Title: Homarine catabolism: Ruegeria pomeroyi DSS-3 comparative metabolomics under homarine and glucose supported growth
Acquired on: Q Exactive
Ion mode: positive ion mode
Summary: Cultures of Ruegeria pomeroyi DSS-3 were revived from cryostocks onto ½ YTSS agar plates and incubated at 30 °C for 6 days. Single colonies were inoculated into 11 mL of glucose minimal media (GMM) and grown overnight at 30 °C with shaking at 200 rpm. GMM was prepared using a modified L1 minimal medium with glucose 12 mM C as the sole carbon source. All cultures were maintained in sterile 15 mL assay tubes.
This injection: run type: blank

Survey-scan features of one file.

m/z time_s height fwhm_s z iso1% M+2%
147.0805 136 2.6e4 35 - - -
166.0499 136 2.4e4 30 - - -
105.0743 137 1.4e5 56 - - -
225.2073 137 1.2e5 64 - - -
191.1108 137 4.7e4 50 - - -
82.0657 137 3.3e4 16 - - -
160.0969 137 2.9e4 27 - - -
128.0708 137 2.8e4 33 - - -
230.1750 137 2.1e4 7 - - -
397.2695 137 1.9e4 10 - - -
213.0936 137 1.7e4 45 - - -
106.0866 138 1.1e5 67 - - -
158.0812 138 2.7e4 42 - - -
257.1495 138 1.7e4 29 - - -
164.0669 139 5.2e4 32 - - -
193.0948 139 3.7e4 32 - - -
330.2638 139 2.2e4 22 - - -
115.1233 139 1.6e4 6 - - -
115.0756 139 1.5e4 19 - - -
62.9825 140 5.2e4 46 - - -
329.2798 140 4.0e4 71 - - -
144.9275 140 3.5e4 43 - - -
155.0339 140 2.7e4 10 - - -
89.1079 140 2.4e4 43 - - -
139.0502 140 3.7e4 14 - - -
361.1968 140 1.7e4 5 - - -
189.1233 140 1.5e4 13 - - -
332.1622 141 2.0e4 70 - - -
122.5473 141 1.7e4 20 - - -
279.0451 141 1.5e4 11 - - -
270.1480 141 1.5e4 18 - - -
128.9536 142 1.1e5 46 - - -
210.1338 142 1.9e4 25 - - -
257.0631 142 1.7e4 11 - - -
89.0715 143 1.7e5 4 - - -
103.0870 143 1.6e5 4 - - -
137.0822 143 1.5e5 5 - - -
124.0871 143 1.5e5 4 - - -
128.0820 143 1.5e5 4 - - -
114.0665 143 1.3e5 4 - - -
